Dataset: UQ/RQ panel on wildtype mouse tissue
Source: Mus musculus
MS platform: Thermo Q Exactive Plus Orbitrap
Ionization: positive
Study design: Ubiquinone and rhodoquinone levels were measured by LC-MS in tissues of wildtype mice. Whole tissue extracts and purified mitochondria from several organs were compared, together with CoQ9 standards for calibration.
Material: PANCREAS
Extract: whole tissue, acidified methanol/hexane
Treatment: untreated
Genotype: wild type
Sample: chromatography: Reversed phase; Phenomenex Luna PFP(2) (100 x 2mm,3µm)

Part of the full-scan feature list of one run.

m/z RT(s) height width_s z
787.615 583 5.7e4 1 -
731.582 583 4.9e4 4 -
885.494 583 1.9e5 4 -
913.530 583 8.7e4 3 1
793.567 583 6.3e4 1 -
825.470 583 5.9e4 2 1
901.526 583 5.6e4 1 -
928.777 583 4.6e4 4 1
809.472 583 4.6e4 3 -
801.461 583 6.4e4 1 -
856.995 583 5.1e4 2 -
947.566 583 2.2e5 4 -
855.469 583 6.5e4 2 -
886.499 583 1.5e5 4 -
913.520 583 8.6e4 1 -
856.474 583 6.5e4 3 -
795.412 583 5.2e4 2 -
772.550 584 1.8e5 1 -
793.576 584 5.3e4 1 -
833.591 584 5.0e4 1 -
970.360 584 8.4e4 3 1
873.490 584 6.5e4 2 -
801.486 584 5.8e4 2 -
823.437 584 9.6e4 4 1
949.577 584 8.3e4 4 -
971.394 584 5.3e4 1 1
985.408 584 4.7e4 3 -
945.501 584 7.7e4 1 -
779.433 584 7.0e4 4 1
824.466 584 6.1e4 3 -
842.973 584 5.7e4 2 -
865.983 584 5.3e4 4 -
790.014 584 4.7e4 5 -
855.480 584 7.9e4 3 1
845.457 584 7.3e4 3 -
866.975 584 5.6e4 2 -
867.988 584 5.2e4 3 -
868.989 584 5.2e4 4 -
908.519 584 5.1e4 2 -
911.541 584 4.9e4 4 -
821.439 584 3.6e5 4 1
772.582 584 2.1e5 1 -
867.467 584 1.1e5 1 1
884.497 584 1.0e5 6 -
844.464 584 7.1e4 11 -
867.996 584 6.5e4 3 -
828.462 584 6.2e4 2 -
826.454 584 6.2e4 2 -
865.005 584 6.0e4 2 -
857.990 584 5.3e4 2 1
805.445 584 5.1e4 3 -
941.485 584 4.9e4 1 -
834.471 584 4.8e4 3 2
932.446 584 4.6e4 2 -
948.571 584 1.6e5 3 -
847.466 584 1.4e5 5 -
946.571 584 1.3e5 4 -
863.487 584 1.0e5 4 1
866.481 584 1.0e5 5 2
860.462 584 9.4e4 2 -
881.497 584 9.1e4 5 -
851.462 584 8.8e4 8 -
905.478 584 7.8e4 3 1
871.485 584 6.6e4 4 2
841.442 584 6.3e4 2 -
900.508 584 6.3e4 3 -
853.976 584 6.0e4 4 2
897.487 584 5.8e4 9 -
847.974 584 5.4e4 2 -
840.595 584 5.3e4 2 -
879.982 584 5.3e4 4 2
843.975 584 5.3e4 4 -
931.482 584 5.0e4 2 -
839.958 584 5.0e4 1 -
850.984 584 5.0e4 2 -
833.441 584 4.8e4 3 -
860.978 584 4.7e4 2 -
893.465 585 1.5e5 4 1
848.462 585 1.4e5 12 1
857.410 585 1.3e5 8 -
853.471 585 1.2e5 4 1
892.476 585 1.1e5 4 -
802.482 585 1.0e5 5 1
874.483 585 9.0e4 5 -
858.435 585 7.7e4 4 -
870.467 585 7.1e4 4 -
869.986 585 5.9e4 3 -
829.458 585 5.8e4 1 -
802.020 585 5.8e4 3 -
862.980 585 5.6e4 1 -
855.989 585 5.2e4 4 2
849.965 585 5.0e4 1 2
918.462 585 4.5e4 5 2
820.435 585 2.3e5 4 -
875.472 585 1.2e5 11 1
859.428 585 1.2e5 3 -
903.498 585 1.1e5 3 -
846.464 585 1.0e5 6 -
902.493 585 8.5e4 4 -
882.495 585 8.3e4 6 -
